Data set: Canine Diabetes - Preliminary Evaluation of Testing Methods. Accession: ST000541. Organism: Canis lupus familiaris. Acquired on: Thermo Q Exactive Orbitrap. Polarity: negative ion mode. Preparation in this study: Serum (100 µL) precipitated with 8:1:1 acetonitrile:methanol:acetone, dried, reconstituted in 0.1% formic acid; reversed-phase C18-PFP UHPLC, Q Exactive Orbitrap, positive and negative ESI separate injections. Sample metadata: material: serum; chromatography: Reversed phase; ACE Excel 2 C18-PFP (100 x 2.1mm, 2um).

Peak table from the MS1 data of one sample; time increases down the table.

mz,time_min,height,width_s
112.9986,14.18,1.3e5,22
99.9254,14.18,3.0e5,11
271.2278,14.19,9.2e4,2
747.5666,14.20,1.6e5,51
580.3617,14.21,2.4e5,5
116.9621,14.21,1.1e5,2
895.5520,14.21,7.6e4,42
99.9254,14.23,2.8e5,3
98.9389,14.23,1.8e5,28
199.8508,14.23,9.9e4,48
383.2915,14.24,8.7e4,3
299.2589,14.25,2.6e5,2
160.9354,14.25,6.3e5,50
102.9328,14.26,1.7e5,93
212.9107,14.27,1.1e5,48
480.3095,14.28,5.3e5,3
214.8592,14.28,8.3e4,44
218.8533,14.30,2.9e5,49
824.5447,14.30,2.4e5,52
851.5637,14.30,1.5e5,51
293.1789,14.31,2.9e5,10
748.5699,14.31,8.2e4,61
122.0360,14.31,1.9e5,13
260.9160,14.31,1.4e5,49
148.0516,14.31,1.0e5,3
138.8905,14.32,8.8e4,51
326.1874,14.32,2.1e5,28
182.9001,14.32,7.6e4,42
99.9254,14.33,2.9e5,16
894.5481,14.33,1.5e5,47
155.8656,14.33,1.2e5,46
220.8490,14.33,1.2e5,49
299.2589,14.33,6.2e5,2
132.9002,14.34,1.2e5,47
816.5219,14.34,9.7e4,43
194.9057,14.34,1.7e5,51
116.8947,14.34,1.2e5,25
169.8340,14.35,1.2e5,31
174.8870,14.35,1.4e5,48
153.8685,14.36,1.9e5,47
174.8634,14.36,9.7e4,49
167.8366,14.36,9.5e4,32
184.9158,14.37,5.3e5,50
162.9310,14.39,1.4e5,50
161.9353,14.39,1.1e5,50
640.2924,14.44,6.5e5,4
558.3331,14.45,2.7e5,5
409.3071,14.45,8.8e4,3
636.3494,14.45,3.2e5,5
708.2804,14.45,7.5e4,5
136.8913,14.48,6.7e5,50
580.2348,14.48,3.0e5,3
548.2967,14.48,1.8e5,3
286.9437,14.50,7.8e4,2
135.8947,14.51,2.6e5,50
879.5952,14.52,8.5e4,36
828.5697,14.53,4.9e5,50
99.9254,14.53,2.9e5,10
924.5059,14.54,1.1e5,27
256.8462,14.54,2.4e5,47
217.8537,14.54,1.9e5,43
898.4909,14.54,2.4e5,41
159.9391,14.55,1.6e5,49
112.9986,14.55,1.1e5,45
116.9634,14.55,1.1e5,10
866.5931,14.56,8.3e4,20
538.1270,14.56,7.7e4,49
116.8962,14.57,1.3e5,4
642.2963,14.62,2.6e5,7
668.2886,14.62,9.1e4,7
638.2983,14.62,1.2e5,7
213.0152,14.63,1.1e5,8
205.9372,14.63,1.7e5,8
196.0250,14.63,1.0e5,5
571.3708,14.64,3.1e5,6
194.9735,14.64,1.1e5,6
508.3347,14.64,3.9e5,5
560.3306,14.64,3.0e5,7
559.3373,14.65,2.5e5,7
92.0250,14.65,3.3e5,37
110.0359,14.66,3.7e5,9
203.9393,14.66,2.3e5,9
149.0467,14.66,1.5e5,8
191.0573,14.66,1.1e5,5
158.0471,14.66,7.7e4,4
145.0519,14.66,6.0e5,5
131.0363,14.66,5.3e5,3
130.0410,14.66,4.6e5,7
163.0625,14.66,3.6e5,5
122.0360,14.66,3.3e5,5
157.0518,14.66,3.3e5,4
136.0515,14.66,3.1e5,9
133.0519,14.66,2.7e5,8
134.0360,14.66,2.5e5,7
132.0567,14.66,2.5e5,7
148.0517,14.66,2.4e5,5
117.0204,14.66,1.9e5,1
121.0520,14.66,1.8e5,7
171.0675,14.66,1.7e5,5
159.0675,14.66,1.6e5,3
175.0624,14.66,1.4e5,3
172.0629,14.66,1.3e5,4
186.0785,14.66,1.3e5,5
150.0672,14.66,1.2e5,5
147.0675,14.66,1.1e5,5
184.0627,14.66,1.1e5,1
120.0203,14.66,1.0e5,1
198.0785,14.66,9.9e4,2
141.0206,14.66,9.9e4,1
189.0778,14.66,9.5e4,1
155.0362,14.66,8.9e4,1
177.0781,14.66,8.4e4,5
144.0567,14.66,8.2e4,2
190.0734,14.66,8.0e4,3
125.0358,14.66,8.0e4,11
164.0466,14.66,8.0e4,4
170.0473,14.66,7.9e4,1
169.0518,14.66,7.5e4,1
116.8964,14.66,8.7e4,3
716.2921,14.67,1.5e5,8
708.2803,14.68,1.3e5,10
90.0093,14.69,9.1e4,1
99.9254,14.71,2.6e5,1
594.3775,14.72,3.9e5,4
299.2590,14.72,1.2e5,2
464.3147,14.73,1.6e5,3
99.9254,14.75,2.6e5,3
116.8931,14.79,8.9e4,6
240.0597,14.81,1.2e5,3
223.0278,14.81,8.1e4,2
165.0407,14.82,1.7e5,4
99.9254,14.82,2.6e5,3
894.5477,14.83,1.4e5,50
138.0672,14.83,1.0e5,11
175.0624,14.83,8.4e4,7
102.9328,14.84,1.4e5,3
117.0605,14.84,7.5e4,2
339.1995,14.85,2.3e5,28
800.5448,14.85,1.7e5,62
900.4978,14.85,8.1e4,39
99.9254,14.86,2.9e5,3
116.8950,14.86,1.3e5,19
199.8508,14.87,9.0e4,47
99.9254,14.90,2.7e5,2
899.4940,14.90,1.6e5,44
92.0250,14.92,3.6e5,13
832.6060,14.92,1.1e5,50
853.5796,14.93,6.1e5,64
102.9326,14.94,1.5e5,39
816.5225,14.95,8.9e4,26
554.3827,14.95,1.3e5,7
212.9107,14.97,8.3e4,74
169.8341,14.97,9.3e4,56
801.5485,14.97,8.9e4,58
99.9254,14.97,2.9e5,5
92.0250,14.98,4.3e5,8
91.0297,14.98,1.4e5,15
90.0093,14.98,1.2e5,1
104.0252,14.98,9.2e4,1
95.0248,14.98,9.0e4,1
898.4910,14.99,2.5e5,53
197.8078,14.99,8.1e4,24
116.9634,14.99,1.2e5,4
153.8684,15.01,1.7e5,38
155.8656,15.01,1.0e5,27
120.0566,15.04,2.8e5,6
159.0674,15.04,1.3e5,1
104.0252,15.04,1.0e5,1
134.0724,15.04,1.0e5,1
175.0624,15.04,9.0e4,4
99.9254,15.04,2.8e5,6
90.0093,15.04,1.2e5,1
582.3771,15.05,8.6e4,6
116.8959,15.08,1.4e5,12
271.2277,15.09,1.6e5,3
866.5925,15.10,1.0e5,69
98.9389,15.12,1.9e5,50
924.5063,15.14,1.2e5,71
136.0515,15.17,2.9e5,3
90.0093,15.17,1.6e5,1
123.0564,15.17,1.2e5,6
104.0252,15.17,1.1e5,2
117.0603,15.17,7.4e4,5
175.0623,15.17,9.1e4,2
816.5239,15.18,8.0e4,11
582.3773,15.23,1.7e5,5
925.5087,15.24,7.8e4,62
214.8592,15.28,1.2e5,136
112.9985,15.32,8.9e4,5
301.2171,15.32,4.9e5,2
133.0519,15.35,2.2e5,9
147.0674,15.35,1.3e5,3
198.0783,15.35,7.6e4,3
109.0406,15.35,5.3e5,8
145.0518,15.35,5.3e5,8
131.0363,15.35,5.2e5,5
130.0410,15.35,4.5e5,5
120.0566,15.35,3.4e5,4
122.0360,15.35,3.2e5,5
157.0518,15.35,2.7e5,7
